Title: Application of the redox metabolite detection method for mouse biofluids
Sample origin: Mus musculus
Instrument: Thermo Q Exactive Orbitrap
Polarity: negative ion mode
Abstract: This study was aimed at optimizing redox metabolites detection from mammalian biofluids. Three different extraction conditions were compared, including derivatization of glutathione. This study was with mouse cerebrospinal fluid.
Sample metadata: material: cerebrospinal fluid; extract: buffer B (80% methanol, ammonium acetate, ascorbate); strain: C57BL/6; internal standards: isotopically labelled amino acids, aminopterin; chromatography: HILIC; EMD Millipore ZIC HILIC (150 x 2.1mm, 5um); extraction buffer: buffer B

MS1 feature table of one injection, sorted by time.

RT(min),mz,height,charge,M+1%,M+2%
16.55,364.991,2.7e4,-,-,-
16.58,256.890,3.1e4,-,-,-
16.58,157.051,2.4e4,-,-,-
16.60,396.970,6.7e4,-,-,-
16.60,397.964,6.4e4,1,19,-
16.60,307.989,5.5e4,-,-,-
16.60,350.975,3.2e4,-,-,-
16.60,258.985,2.4e4,-,-,-
16.60,111.045,2.3e4,-,-,-
16.63,169.992,1.3e5,-,-,-
16.63,87.045,1.1e5,-,-,-
16.63,152.989,5.0e4,-,-,-
16.63,144.111,4.6e4,-,-,-
16.63,260.992,3.5e4,-,-,-
16.63,187.098,2.9e4,-,-,-
16.63,343.967,2.8e4,-,-,-
16.63,276.987,2.1e4,-,-,-
16.65,128.035,1.9e5,-,-,-
16.65,211.134,2.1e4,-,-,-
16.65,93.019,2.1e4,-,-,-
16.70,116.080,2.5e4,-,-,-
16.70,125.900,2.2e4,-,-,-
16.73,76.970,1.6e5,-,-,-
16.78,100.986,1.8e5,-,-,-
16.78,332.063,2.6e4,-,-,-
16.80,94.993,2.3e5,-,-,-
16.80,90.971,2.1e5,-,-,-
16.83,80.965,1.2e5,-,-,-
16.85,364.991,2.9e4,-,-,-
16.85,88.041,2.8e4,-,-,-
16.85,150.002,2.5e4,-,-,-
16.85,93.019,2.5e4,-,-,-
16.85,127.040,2.3e4,-,-,-
16.88,394.851,2.7e4,-,-,-
16.90,410.837,2.2e4,-,-,-
16.93,166.054,6.8e4,-,-,-
16.95,96.977,7.2e4,-,-,-
16.98,110.025,1.3e5,-,-,-
16.98,312.915,2.4e4,-,-,-
17.00,93.019,2.3e4,-,-,-
17.00,173.009,2.3e4,-,-,-
17.05,159.066,2.6e4,-,-,-
17.13,136.033,2.2e4,-,-,-
17.13,183.103,2.1e4,-,-,-
17.15,406.903,1.1e5,-,-,-
17.18,96.009,2.1e4,-,-,-
17.20,110.025,1.4e5,-,-,-
17.20,134.048,4.3e4,-,-,-
17.23,93.019,2.5e4,-,-,-
17.26,101.024,8.4e4,-,-,-
17.28,170.997,2.2e4,-,-,-
17.31,220.147,2.6e4,-,-,-
17.33,328.926,1.6e5,1,19,-
17.33,154.088,2.5e4,-,-,-
17.33,296.883,2.2e4,-,-,-
17.33,200.958,2.1e4,-,-,-
17.36,96.977,5.6e4,-,-,-
17.36,176.028,2.5e4,-,-,-
17.38,96.970,4.1e4,-,-,-
17.46,154.960,8.9e4,-,-,-
17.46,96.977,5.7e4,-,-,-
17.48,376.862,5.0e4,-,-,-
17.48,332.897,3.4e4,-,-,-
17.48,93.019,2.2e4,-,-,-
17.53,250.948,1.8e5,-,-,-
17.53,414.846,2.2e4,-,-,-
17.56,100.986,1.7e5,-,-,-
17.56,161.046,2.6e4,-,-,-
17.58,96.977,6.6e4,-,-,-
17.58,407.902,2.6e4,-,-,-
17.58,144.976,2.1e4,-,-,-
17.61,314.887,8.2e4,-,-,-
17.61,158.909,2.9e4,-,-,-
17.61,155.947,2.4e4,-,-,-
17.61,292.891,2.4e4,-,-,-
17.66,93.019,2.8e4,-,-,-
17.66,173.009,2.2e4,-,-,-
17.68,115.040,1.0e5,-,-,-
17.71,252.944,2.2e4,-,-,-
17.73,232.937,2.8e4,-,-,-
17.73,149.097,2.2e4,-,-,-
17.76,160.910,2.7e4,-,-,-
17.78,156.909,7.2e4,-,-,-
17.78,96.009,2.2e4,-,-,-
17.83,392.864,2.8e4,-,-,-
17.83,126.020,2.5e4,-,-,-
17.83,173.082,2.2e4,-,-,-
17.88,113.061,2.8e4,-,-,-
17.88,410.837,2.2e4,-,-,-
17.91,96.978,5.3e4,-,-,-
17.93,172.970,1.2e5,-,-,-
17.93,312.915,2.3e4,-,-,-
17.98,116.080,2.5e4,-,-,-
17.98,155.072,2.4e4,-,-,-
18.01,166.023,2.1e4,-,-,-
18.03,117.056,2.2e4,-,-,-
18.11,90.971,1.8e5,-,-,-
18.11,84.009,9.1e4,-,-,-
18.14,224.083,2.8e4,-,-,-
18.14,93.019,2.2e4,-,-,-
18.14,170.998,2.2e4,-,-,-
18.16,110.025,1.3e5,-,-,-
18.16,120.973,9.6e4,-,-,-
18.19,100.986,1.8e5,-,-,-
18.21,156.944,1.6e5,-,-,-
18.26,128.036,1.6e5,-,-,-
18.26,159.067,2.7e4,-,-,-
18.29,121.030,2.3e5,-,-,-
18.29,220.148,3.1e4,-,-,-
18.31,171.140,2.0e5,-,-,-
18.31,156.944,1.6e5,-,-,-
18.31,101.061,1.1e5,-,-,-
18.31,199.135,2.3e4,-,-,-
18.34,252.945,2.3e4,-,-,-
18.36,105.020,1.1e5,-,-,-
18.36,74.994,5.1e4,-,-,-
18.36,336.870,4.0e4,-,-,-
18.36,93.019,2.2e4,-,-,-
18.39,76.970,1.4e5,-,-,-
18.39,154.948,1.3e5,-,-,-
18.41,90.972,1.8e5,-,-,-
18.41,194.907,6.9e4,-,-,-
18.41,168.962,2.4e4,-,-,-
18.44,134.048,3.9e4,-,-,-
18.44,123.057,2.6e4,-,-,-
18.44,149.098,2.4e4,-,-,-
18.46,165.020,1.5e5,1,10,-
18.46,172.971,1.2e5,-,-,-
18.46,101.025,7.6e4,-,-,-
18.46,194.953,7.3e4,-,-,-
18.46,119.051,2.6e4,-,-,-
18.49,100.986,1.9e5,-,-,-
18.49,257.983,3.5e4,-,-,-
18.49,114.020,2.5e4,-,-,-
18.51,254.920,1.3e5,-,-,-
18.51,116.929,8.3e4,-,-,-
18.51,93.035,7.3e4,-,-,-
18.51,103.040,2.5e4,-,-,-
18.54,128.036,1.4e5,-,-,-
18.54,117.020,1.3e5,-,-,-
18.54,110.025,1.3e5,-,-,-
18.54,80.966,1.1e5,-,-,-
18.54,105.020,9.5e4,-,-,-
18.54,143.036,2.2e4,-,-,-
18.56,176.943,3.6e4,-,-,-
18.59,294.913,6.2e4,-,-,-
18.61,416.950,4.8e4,-,-,-
18.61,176.029,2.8e4,-,-,-
18.61,152.990,2.4e4,-,-,-
18.63,306.987,6.5e4,-,-,-
18.64,121.030,2.2e5,-,-,-
18.64,166.055,6.2e4,-,-,-
18.66,105.020,1.3e5,-,-,-
18.66,116.080,2.7e4,-,-,-
18.69,90.972,1.7e5,-,-,-
18.69,80.966,1.1e5,-,-,-
18.69,129.020,1.0e5,-,-,-
18.69,173.083,2.3e4,-,-,-
18.71,100.986,2.1e5,-,-,-
18.71,154.960,9.9e4,-,-,-
18.71,96.978,6.3e4,-,-,-
18.74,93.019,2.7e4,-,-,-
18.76,122.968,1.2e5,-,-,-
18.76,147.030,9.1e4,-,-,-
18.76,99.009,8.3e4,-,-,-
18.76,354.880,6.4e4,-,-,-
18.76,228.206,2.5e4,-,-,-
18.76,111.046,2.2e4,-,-,-
18.79,117.020,1.3e5,-,-,-
18.79,276.902,3.0e4,-,-,-
18.81,111.021,3.4e4,-,-,-
18.84,154.973,2.2e4,-,-,-
18.89,80.965,1.0e5,-,-,-
18.89,105.020,1.0e5,-,-,-
18.91,76.970,1.3e5,-,-,-
18.91,87.046,1.2e5,-,-,-
18.91,138.020,1.0e5,-,-,-
18.91,118.009,3.0e4,-,-,-
18.91,179.057,2.6e4,-,-,-
18.94,316.895,4.5e4,-,-,-
18.94,102.056,3.2e4,-,-,-
18.94,312.903,2.6e4,-,-,-
18.94,92.026,2.3e4,-,-,-
18.99,288.888,2.4e4,-,-,-
19.01,328.881,7.8e4,-,-,-
19.02,128.036,1.6e5,-,-,-
19.02,115.041,9.8e4,-,-,-
19.02,244.907,5.1e4,-,-,-
19.02,234.946,4.6e4,-,-,-
19.02,286.923,2.8e4,-,-,-
19.04,382.867,3.3e4,-,-,-
19.04,482.827,2.8e4,-,-,-
19.04,300.895,2.7e4,-,-,-
19.07,140.979,2.1e5,-,-,-
19.07,122.968,2.1e5,-,-,-
19.07,120.973,1.1e5,-,-,-
19.07,294.136,4.2e4,-,-,-
19.07,416.844,3.6e4,-,-,-
19.07,220.148,3.0e4,-,-,-
19.07,300.918,3.0e4,-,-,-
